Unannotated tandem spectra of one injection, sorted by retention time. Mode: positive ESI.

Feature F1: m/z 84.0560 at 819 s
84.0561[100]
56.0501[63]
57.0535[9]
57.0342[3]
67.0296[2]

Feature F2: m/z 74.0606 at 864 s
74.0606[100]
56.0501[31]
57.0341[2]

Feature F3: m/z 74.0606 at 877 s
74.0606[100]
56.0501[29]
57.0341[2]

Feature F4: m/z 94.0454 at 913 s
71.0297[100]
62.0244[26]
94.0455[4]
82.0144[3]
80.0349[3]

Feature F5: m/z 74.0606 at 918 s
74.0606[100]
56.0501[30]
57.0341[1]

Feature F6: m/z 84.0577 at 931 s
56.0501[100]
84.0561[96]
57.0534[81]
75.0935[2]
57.9189[2]

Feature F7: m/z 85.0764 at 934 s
85.0765[100]
68.0501[15]
58.0658[10]
58.0294[3]
56.0501[2]

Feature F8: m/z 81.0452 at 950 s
54.0345[100]
81.0453[84]
53.9981[14]
79.0548[3]
56.9862[1]

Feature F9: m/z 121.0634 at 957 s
81.0453[100]
121.0635[36]
94.0656[4]
106.0401[3]
54.0345[3]
80.0374[3]
80.0500[3]
106.0528[2]
93.0452[2]
94.0404[2]
93.0703[2]
53.0393[2]
95.0495[2]
105.0450[2]
67.0548[2]
79.0548[2]
94.0529[2]
52.0188[1]

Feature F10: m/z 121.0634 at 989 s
81.0452[100]
121.0636[38]
106.0403[5]
94.0655[4]
54.0344[4]
80.0500[3]
94.0528[3]
93.0451[3]
80.0373[2]
94.0403[2]
53.0392[2]
106.0529[2]
79.0296[2]
52.0189[2]
53.0267[2]
67.0296[1]
95.0607[1]
68.0500[1]

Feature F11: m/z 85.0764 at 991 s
85.0765[100]
68.0500[21]
58.0658[10]
56.0502[4]

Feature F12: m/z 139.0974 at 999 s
139.0977[100]
122.0714[46]
97.0764[44]
70.0657[35]
96.0811[34]
97.0638[31]
96.0560[29]
81.0452[24]
56.0501[23]
98.0716[23]
95.0608[19]
122.0965[17]
83.0609[16]
94.0655[14]
54.0345[14]
80.0499[13]
110.0714[13]
69.0453[13]

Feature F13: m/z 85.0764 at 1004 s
85.0766[100]
68.0501[13]
58.0658[12]
54.9460[3]

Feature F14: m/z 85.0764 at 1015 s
85.0765[100]
68.0501[18]
58.0658[16]
68.9309[2]
54.0035[2]

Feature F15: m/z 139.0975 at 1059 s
139.0977[100]
122.0714[60]
97.0764[38]
70.0657[29]
56.0501[28]
97.0639[27]
81.0453[26]
96.0812[24]
98.0716[23]
96.0560[20]
95.0608[17]
72.0814[17]
80.0500[16]
83.0609[15]
55.0549[15]
112.0872[14]
57.0454[14]
54.0345[13]

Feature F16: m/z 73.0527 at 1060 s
56.0501[100]
73.0528[38]
58.0294[33]
55.0423[3]
56.0219[2]
58.0613[2]
55.0548[2]
54.0345[2]
63.9641[1]

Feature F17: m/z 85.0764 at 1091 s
85.0765[100]
68.0500[20]
58.0658[20]

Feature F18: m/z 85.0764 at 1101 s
85.0766[100]
68.0501[23]
58.0658[19]
64.9862[2]
76.0423[2]

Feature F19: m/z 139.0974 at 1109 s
139.0977[100]
122.0714[72]
97.0764[37]
70.0657[25]
56.0501[23]
81.0452[22]
96.0812[19]
122.0966[17]
66.0344[17]
97.0638[17]
98.0716[16]
107.0607[14]
111.0919[14]
112.0872[13]
95.0607[13]
80.0500[13]
96.0560[12]
54.0345[12]

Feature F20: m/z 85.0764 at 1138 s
85.0765[100]
68.0501[25]
58.0658[21]
69.0256[2]

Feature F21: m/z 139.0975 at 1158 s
139.0977[100]
122.0714[70]
97.0764[43]
70.0657[31]
81.0452[26]
96.0812[25]
56.0501[25]
98.0716[23]
107.0607[21]
66.0344[20]
95.0607[19]
80.0500[16]
111.0920[15]
97.0637[15]
54.0345[14]
122.0965[13]
112.0871[13]
122.0794[13]

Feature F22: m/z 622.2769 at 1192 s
563.2647[100]
622.2777[61]
475.2124[49]
535.2333[43]
503.2069[24]
461.1967[23]
447.1810[19]
477.2277[17]
607.2540[17]
562.2557[14]
476.2197[13]
403.1548[13]
417.1707[13]
447.2171[11]
389.1747[10]
431.1847[10]
375.1601[9]
547.2324[9]

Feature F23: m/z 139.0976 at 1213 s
139.0977[100]
122.0714[71]
97.0764[42]
70.0657[28]
81.0453[26]
56.0501[24]
96.0812[24]
107.0607[20]
122.0965[18]
66.0345[18]
98.0716[17]
95.0608[15]
112.0872[14]
72.0814[13]
97.0638[13]
80.0500[13]
54.0345[13]
111.0919[12]

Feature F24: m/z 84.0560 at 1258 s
57.0535[100]
56.0501[68]
84.0561[50]
67.0297[3]
55.0423[2]

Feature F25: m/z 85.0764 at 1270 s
85.0766[100]
58.0658[27]
68.0501[25]
56.0501[2]
60.0349[2]

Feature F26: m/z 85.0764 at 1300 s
85.0765[100]
68.0500[25]
58.0657[22]
56.0501[2]

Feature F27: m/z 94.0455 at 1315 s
71.0297[100]
62.0244[55]
82.0142[7]
80.0349[4]

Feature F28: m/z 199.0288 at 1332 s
125.0026[100]
106.9922[88]
78.9975[73]
158.0027[61]
97.0079[57]
176.0132[19]
63.0027[18]
60.9871[12]
74.0969[10]
148.0182[5]
130.0079[5]
100.0759[3]
120.0237[2]
129.9789[2]
84.9602[2]
72.9871[2]
72.0450[1]
116.9764[1]

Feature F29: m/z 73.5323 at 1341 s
56.0501[100]
57.0342[4]
56.0219[2]

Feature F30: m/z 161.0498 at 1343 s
138.0341[100]
161.0501[19]
120.0237[11]
97.0080[7]
60.9871[5]
78.9976[5]
88.0236[2]
134.0714[2]
120.0557[2]
121.0636[2]
56.9654[1]
102.0131[1]

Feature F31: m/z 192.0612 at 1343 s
128.0194[100]
100.0247[48]
105.0036[31]
86.9932[31]
68.9827[23]
146.0297[15]
151.0351[13]
82.0143[13]
110.0090[11]
118.0351[10]
68.9433[9]
123.9644[6]
68.9527[6]
169.0345[5]
72.9377[5]
123.0138[5]
166.9874[4]
90.9481[4]

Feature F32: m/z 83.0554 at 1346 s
56.0501[100]
67.0297[6]
67.0549[4]
76.0544[2]

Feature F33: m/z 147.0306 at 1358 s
124.0151[100]
97.0080[16]
60.9871[13]
78.9976[12]
142.0255[10]
147.0308[8]
123.9646[5]
122.0194[5]
64.9279[5]
120.0557[3]
99.0037[2]
56.0583[2]
80.9932[2]
55.0549[2]
106.0046[2]
61.0113[1]
65.0062[1]
62.9828[1]

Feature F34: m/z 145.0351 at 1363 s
122.0194[100]
60.9871[21]
78.9976[20]
97.0080[12]
104.0089[4]
62.9296[3]
99.0037[2]
121.9663[2]
80.9932[2]
145.0350[2]
75.0266[2]

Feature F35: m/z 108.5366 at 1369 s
86.0069[100]
77.0016[52]
70.9423[14]
81.0452[6]
88.9528[6]
106.9632[3]
67.0549[3]
67.0297[3]
93.0576[3]
68.0501[3]
82.0656[3]
89.0827[2]
57.0373[1]

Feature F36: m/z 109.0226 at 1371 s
86.0069[100]
77.0016[60]
70.9423[13]
88.9528[6]
67.0548[5]
82.0657[4]
68.0501[3]
106.9632[3]
74.9982[3]
95.0122[2]
81.0704[2]
67.0297[2]
68.0249[2]
79.0547[1]
53.9397[1]
65.0393[1]
65.9931[1]

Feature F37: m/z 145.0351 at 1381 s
122.0193[100]
60.9871[25]
78.9975[18]
97.0079[8]
104.0089[7]
75.0266[3]
62.9297[3]
80.9931[3]
99.0036[3]
121.9663[2]
62.9828[2]
93.0370[1]
145.0351[1]

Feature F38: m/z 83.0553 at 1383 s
56.0501[100]
67.0297[6]
74.0506[3]
68.5416[3]
51.7528[2]
72.3500[2]
57.4750[2]
56.7893[2]
50.8816[2]
60.3879[2]
78.3666[2]
77.5534[2]

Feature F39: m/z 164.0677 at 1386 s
100.0247[100]
118.0351[40]
82.0143[13]
140.0298[7]
123.0404[6]
141.0508[5]
136.0454[5]
141.0330[4]
105.0372[4]
141.0251[4]
82.9968[4]
91.0547[3]
164.0704[3]
119.0857[3]
121.0155[3]
56.9655[3]
122.0603[2]
122.0715[2]

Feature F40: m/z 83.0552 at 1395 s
56.0501[100]
67.0297[4]
79.9086[3]
58.0176[3]

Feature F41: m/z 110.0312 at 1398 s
87.0045[100]
77.9993[67]
72.9377[16]
90.9481[6]
110.0351[3]
69.0453[2]
55.9351[2]
96.0098[2]
56.9654[1]

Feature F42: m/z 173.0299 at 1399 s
122.0193[100]
150.0141[91]
99.0036[48]
132.0035[18]
90.9036[17]
80.9932[12]
97.0079[11]
60.9870[9]
78.9975[9]
149.9402[8]
131.9742[7]
104.0089[6]
72.9377[5]
131.9298[5]
56.9654[2]
89.9401[2]
149.9848[2]
148.9769[2]

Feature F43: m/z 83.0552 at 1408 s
56.0501[100]
67.0297[5]
67.0547[3]
57.0453[2]
78.9669[2]
74.9970[2]

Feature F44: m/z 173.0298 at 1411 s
122.0193[100]
150.0141[85]
99.0036[47]
132.0036[17]
90.9036[16]
97.0079[13]
78.9976[10]
149.9402[9]
80.9931[7]
131.9742[7]
60.9871[7]
72.9377[5]
131.9297[4]
104.0089[4]
56.9654[3]
67.0548[3]
149.9845[2]
126.9983[2]

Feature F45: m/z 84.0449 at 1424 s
84.0449[100]
56.0501[20]
67.0299[1]

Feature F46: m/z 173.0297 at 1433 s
122.0193[100]
150.0141[89]
99.0036[53]
90.9036[27]
132.0036[17]
149.9402[14]
97.0079[12]
78.9975[9]
80.9932[9]
60.9871[9]
131.9742[6]
104.0088[6]
131.9297[6]
56.9654[6]
72.9376[5]
67.9354[5]
93.0370[4]
109.1013[3]

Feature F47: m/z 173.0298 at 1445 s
122.0194[100]
150.0141[87]
99.0036[49]
90.9036[28]
132.0036[19]
149.9402[15]
97.0079[13]
78.9975[8]
60.9871[8]
131.9742[7]
80.9931[6]
131.9297[6]
72.9377[5]
104.0089[4]
67.9354[4]
56.9654[4]
109.1015[4]
67.0548[4]

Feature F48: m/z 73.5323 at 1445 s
56.0501[100]
57.0341[15]
50.0637[11]
63.8446[9]
71.0297[8]
51.7025[8]
61.5862[8]
55.7277[8]
51.8994[7]

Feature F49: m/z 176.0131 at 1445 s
125.0026[100]
97.0080[99]
78.9975[38]
106.9922[37]
158.0027[21]
176.0131[13]
60.9871[7]
148.0185[3]
81.0009[3]
120.0237[3]
122.0193[3]
135.0665[2]
84.9601[2]
63.0027[2]
134.0713[2]
129.9789[2]
62.9905[2]
138.0341[2]

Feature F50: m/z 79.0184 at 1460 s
56.9655[100]
67.5105[30]
58.5053[10]
63.9984[6]
79.0218[5]
76.5157[4]
79.0185[3]
61.0113[1]

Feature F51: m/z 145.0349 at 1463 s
122.0194[100]
97.0080[28]
93.0370[17]
78.9975[15]
60.9871[12]
75.0266[9]
99.0444[8]
121.9663[5]
62.9296[4]
104.0088[3]
84.9601[3]
99.0036[3]
71.0497[2]
127.0391[2]
86.0605[2]
85.0289[2]
80.9932[2]
53.0392[1]

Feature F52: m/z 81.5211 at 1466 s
56.9654[100]
67.5105[21]
79.0548[10]
58.5053[7]
50.6146[7]
60.1742[6]
61.8804[6]
78.5014[5]

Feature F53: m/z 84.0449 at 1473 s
84.0449[100]
56.0501[20]
67.0297[1]
65.8928[1]

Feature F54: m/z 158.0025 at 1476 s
97.0080[100]
125.0026[78]
111.9685[35]
78.9975[32]
106.9922[25]
70.9423[19]
54.9475[16]
129.9789[13]
88.9528[7]
60.9870[4]
84.9601[4]
67.0548[4]
74.0242[4]
56.9653[3]
63.0027[3]
53.9397[3]
70.0658[3]
113.0600[3]

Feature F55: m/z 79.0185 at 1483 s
56.9654[100]
67.5105[31]
58.5052[10]
79.0218[5]
63.9984[5]
76.5157[4]
79.0184[3]
77.0392[1]
74.9759[1]

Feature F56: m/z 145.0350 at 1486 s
122.0194[100]
97.0080[37]
93.0370[26]
78.9976[17]
60.9871[13]
75.0266[13]
99.0444[12]
84.9602[7]
121.9663[6]
62.9297[6]
99.0036[4]
71.0497[4]
127.0390[3]
86.0605[3]
104.0088[3]
85.0289[3]
85.9637[2]
56.9654[2]

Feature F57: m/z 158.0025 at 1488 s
97.0080[100]
125.0026[75]
111.9686[37]
78.9976[33]
106.9922[26]
70.9424[22]
54.9475[18]
129.9789[14]
88.9527[9]
60.9871[6]
67.0548[4]
113.0598[3]
139.9632[3]
70.0656[3]
63.0027[3]
56.9654[3]
74.0241[3]
84.9602[3]

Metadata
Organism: Arabidopsis thaliana
Mass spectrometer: Q Exactive
Preparation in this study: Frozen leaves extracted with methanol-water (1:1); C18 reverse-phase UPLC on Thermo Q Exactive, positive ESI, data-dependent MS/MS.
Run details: setting: far-red enriched light; material: leaves; time: 0 h after wounding; genotype: sulfotransferase 2a mutant; extract: methanol-water (1:1); method: C18 reverse phase, positive ESI, Q Exactive; treatment: wounding
Title: Athaliana WT mutant 0-6h positive mode
